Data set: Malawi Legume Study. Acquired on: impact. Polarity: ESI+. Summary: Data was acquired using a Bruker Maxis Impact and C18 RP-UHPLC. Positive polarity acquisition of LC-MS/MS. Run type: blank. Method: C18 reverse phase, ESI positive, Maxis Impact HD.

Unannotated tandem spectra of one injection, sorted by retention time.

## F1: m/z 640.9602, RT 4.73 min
      m/z  Relative
===================
  103.980        22
  118.000        19
  173.007        19
  238.122        18
  244.035        18
  287.957        15
  337.027        15
  355.081        20
  420.788        14
  439.968        20
  452.970        15
  539.060        20
  542.078        19
  549.013        22
  560.869        15
  576.991        15
  582.023        16
  602.025       100

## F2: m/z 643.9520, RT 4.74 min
      m/z  Relative
===================
  167.932        34
  189.025        34
  227.985        39
  307.033        45
  355.184        27
  369.156        30
  433.038        33
  436.402        33
  476.915        33
  550.727        27
  562.005        48
  571.465        36
  581.953        33
  587.381        29
  597.053        27
  599.093        28
  602.024       100
  640.999        87

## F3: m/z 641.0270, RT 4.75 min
      m/z  Relative
===================
  164.047        41
  210.917        38
  243.004        39
  245.936        38
  249.936        41
  288.987        35
  297.990        38
  305.863        41
  317.909        36
  371.972        45
  493.380        44
  567.065        45
  567.477        40
  598.048        39
  601.982        44
  602.020       100
  636.063        39
  639.416        38

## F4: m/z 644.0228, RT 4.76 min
      m/z  Relative
===================
  299.971        17
  312.137        17
  464.988        19
  497.517        20
  514.911        19
  521.921        16
  529.978        17
  540.007        24
  562.921        19
  568.536        26
  602.025        74
  603.026        24
  621.042        21
  622.025        26
  640.954        38
  641.002       100
  641.500        33
  642.014        23

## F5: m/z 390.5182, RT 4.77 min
      m/z  Relative
===================
   99.118        63
  151.944        56
  201.011        59
  241.020        69
  264.932        57
  269.939        76
  279.990        87
  288.988        98
  309.102        91
  317.996        70
  344.726        56
  346.992        57
  348.339        56
  349.004        80
  360.019       100
  366.998        96
  369.013        89
  374.991        80

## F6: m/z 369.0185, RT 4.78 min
      m/z  Relative
===================
  229.928        26
  245.043        24
  245.940        30
  247.933       100
  274.924        32
  288.984        23
  298.003        26
  309.954        42
  332.939        32
  339.003        47
  347.998        30
  348.709        27
  349.000        92
  349.190        23
  353.964        38
  355.966        22
  358.007        73
  360.015        79

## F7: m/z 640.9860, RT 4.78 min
      m/z  Relative
===================
  148.077        77
  206.024        43
  240.034        45
  249.968        45
  279.038        55
  289.941        45
  329.948        51
  348.959        60
  355.961        64
  408.023        53
  521.283        57
  541.998        81
  559.111        45
  574.929        58
  576.989        66
  602.038       100
  603.032        53
  610.619        47

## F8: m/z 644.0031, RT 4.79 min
      m/z  Relative
===================
  163.951         2
  243.936         2
  289.943         4
  310.920         3
  330.186         3
  371.972         2
  437.032         3
  457.982         2
  498.383         3
  501.840         2
  581.141         4
  602.021        12
  603.032         3
  619.180         3
  641.001         9
  641.227         3
  641.510         3
  644.011       100

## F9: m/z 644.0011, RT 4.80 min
      m/z  Relative
===================
  168.003        16
  211.026        17
  224.929        16
  268.993        16
  353.952        17
  361.755        16
  375.126        16
  382.086        16
  462.115        18
  517.610        16
  531.264        22
  558.111        16
  585.967        16
  602.023        45
  621.397        17
  621.475        16
  641.007       100
  641.504        64

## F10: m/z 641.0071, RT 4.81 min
      m/z  Relative
===================
  104.052        36
  113.066        68
  182.963        38
  250.923        49
  299.947        32
  332.076        38
  412.911        46
  455.982        41
  462.485        50
  521.402        45
  521.448        34
  528.312        33
  542.006        45
  560.771        42
  582.023        80
  602.039       100
  618.980        50
  641.002        89

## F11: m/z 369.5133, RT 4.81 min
      m/z  Relative
===================
  122.982        30
  167.939        31
  207.949        30
  225.043        30
  228.906        37
  246.919       100
  247.933        51
  252.916        33
  254.925        46
  284.966        36
  297.990        36
  298.997        30
  311.947        38
  312.936        36
  331.982        33
  337.996        35
  348.656        49
  349.429        46

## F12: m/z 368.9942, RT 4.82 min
      m/z  Relative
===================
   87.026        38
  240.160        35
  244.927        35
  247.933       100
  249.928        36
  265.945        35
  269.941        78
  279.272        36
  297.716        38
  297.986        38
  311.027        42
  338.716        60
  339.011        49
  348.691        40
  348.766        38
  348.997        77
  357.220        33
  358.009        49

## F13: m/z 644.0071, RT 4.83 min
      m/z  Relative
===================
  150.938         2
  268.910         3
  288.930         2
  342.868         2
  387.916         2
  459.983         2
  492.896         2
  520.046         3
  579.163         2
  598.980         2
  602.015         6
  603.028         3
  617.989         2
  641.001        26
  641.502         4
  641.629         2
  642.006         3
  644.012       100

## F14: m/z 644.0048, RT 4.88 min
      m/z  Relative
===================
   82.934         9
  129.104         5
  196.904         6
  222.885         6
  231.068         6
  273.873         6
  338.114         6
  354.085         6
  386.876         7
  479.211         8
  521.977         6
  591.001         6
  602.035        12
  603.036         6
  610.509         6
  619.431         7
  641.001        17
  644.011       100

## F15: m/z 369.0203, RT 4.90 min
      m/z  Relative
===================
  243.934        38
  247.930       100
  251.926        30
  269.933        28
  271.933        42
  271.972        29
  278.698        30
  307.998        45
  328.997        42
  330.098        30
  338.397        30
  338.716        39
  348.008        39
  349.003        46
  354.960        33
  357.719        28
  360.004        34
  367.216        36

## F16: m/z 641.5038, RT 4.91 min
      m/z  Relative
===================
  236.994        14
  266.237        12
  329.046        11
  396.973        11
  400.986        13
  401.869        12
  415.894        14
  455.999        12
  477.973        11
  517.221        13
  521.093        15
  540.004        12
  575.009        17
  582.011        11
  597.511        15
  602.026       100
  618.038        11
  622.029        14

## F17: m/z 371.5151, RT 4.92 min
      m/z  Relative
===================
  164.999        48
  243.937        51
  247.933        68
  268.246        35
  269.934        37
  271.932        71
  277.970        39
  292.916        56
  307.996        36
  312.659        42
  338.006        51
  339.001        57
  348.012        82
  349.001        98
  350.131        40
  358.004       100
  360.003        76
  362.030        37

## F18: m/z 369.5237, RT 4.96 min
      m/z  Relative
===================
  229.930        30
  239.943        26
  247.943        40
  251.920        39
  266.093        22
  286.989        27
  313.944        24
  332.930        27
  338.991        30
  347.406        30
  348.256        24
  349.001       100
  351.010        25
  351.290        27
  353.957        45
  358.006        26
  358.923        27
  360.009        31

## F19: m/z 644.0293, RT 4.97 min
      m/z  Relative
===================
  216.930        19
  286.934        19
  313.903        20
  329.067        21
  344.900        18
  353.956        17
  396.931        21
  441.134        18
  473.435        17
  522.950        27
  523.717        21
  542.000        22
  602.024        43
  603.024        17
  613.938        21
  622.035        19
  641.000       100
  641.496        19

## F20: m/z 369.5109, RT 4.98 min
      m/z  Relative
===================
  125.993        23
  183.957        29
  243.942        26
  247.128        23
  247.935       100
  272.915        25
  275.004        24
  298.993        24
  313.942        39
  336.181        33
  339.006        58
  342.700        23
  348.054        33
  349.004        60
  349.983        28
  353.955        48
  354.951        33
  358.013        33

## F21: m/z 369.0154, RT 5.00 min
      m/z  Relative
===================
  150.094        38
  156.995        27
  163.025        31
  215.921        28
  221.925        30
  225.921        33
  227.921        39
  229.924        42
  240.996        36
  246.918        48
  246.968        29
  279.267        37
  284.981        27
  308.984        37
  333.951        42
  348.998        30
  358.008       100
  367.286        39

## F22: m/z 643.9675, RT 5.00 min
      m/z  Relative
===================
  170.965        13
  315.949        14
  353.940        15
  369.370        20
  436.465        14
  442.974        15
  508.864        15
  538.010        16
  555.515        16
  591.974        24
  602.021        67
  622.021        28
  623.005        17
  641.003       100
  641.150        18
  641.497        23
  641.539        21
  641.998        15

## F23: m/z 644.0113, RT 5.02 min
      m/z  Relative
===================
   97.061         3
  198.044         3
  214.918         4
  249.929         3
  346.214         4
  397.941         3
  411.983         3
  426.234         4
  434.011         3
  518.194         3
  558.067         3
  581.722         3
  582.024         5
  586.013         3
  602.001         6
  622.028         4
  640.998        16
  644.015       100

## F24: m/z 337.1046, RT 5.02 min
      m/z  Relative
===================
   84.958        11
  137.956        10
  141.016         4
  191.077         4
  197.901         5
  211.942         5
  229.112         6
  249.862         9
  263.999         6
  265.104         5
  273.088         4
  275.117         5
  293.111         7
  296.918         6
  297.934         5
  330.977         4
  331.203         4
  337.104       100

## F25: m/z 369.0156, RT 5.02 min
      m/z  Relative
===================
  182.969        66
  202.105        48
  204.961        50
  205.022        53
  209.955        52
  229.920        50
  234.853        65
  243.941        69
  247.927       100
  279.975        53
  292.010        69
  296.886        52
  339.701        52
  341.218        50
  349.010        89
  350.992        68
  359.991        60
  369.019        66

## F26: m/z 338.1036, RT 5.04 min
      m/z  Relative
===================
   81.063        25
  111.990        37
  136.009        20
  190.154        18
  204.966        18
  206.036        28
  234.939        17
  236.944        21
  254.939        18
  257.059        22
  258.905        27
  287.040        18
  291.047        18
  310.065        21
  313.945        27
  332.184        23
  336.272        18
  338.108       100

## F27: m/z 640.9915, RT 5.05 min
      m/z  Relative
===================
  194.909        55
  268.934        39
  289.944        55
  292.039        39
  307.026        55
  342.873        39
  357.251        51
  448.068        41
  458.941        44
  479.000        50
  502.025        74
  584.160        45
  585.890        50
  588.311        42
  602.027       100
  603.020        61
  612.610        48
  637.970        47

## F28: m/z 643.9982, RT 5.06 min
      m/z  Relative
===================
  149.006         8
  248.066        10
  250.939         8
  310.001         9
  311.944         9
  325.000        13
  329.038        13
  371.945         9
  393.974        10
  490.060        13
  519.953         8
  578.987         8
  589.252        10
  593.391         8
  602.024        44
  641.004       100
  641.510        36
  641.571         9

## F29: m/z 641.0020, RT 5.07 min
      m/z  Relative
===================
   83.082        21
  190.938        19
  258.017        19
  346.358        20
  350.202        27
  397.096        21
  456.011        28
  472.742        26
  480.031        21
  518.006        60
  540.021        44
  542.007        26
  542.496        23
  582.009        35
  602.021        86
  616.982        24
  631.117        24
  641.001       100

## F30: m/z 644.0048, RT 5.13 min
      m/z  Relative
===================
   95.084         4
  203.962         4
  206.988         4
  248.919         5
  283.020         5
  319.914         5
  335.136         4
  374.268         5
  381.030         6
  387.007         6
  443.490         6
  453.972         5
  458.895         6
  463.705         6
  568.071         4
  602.025         9
  640.998        22
  644.011       100
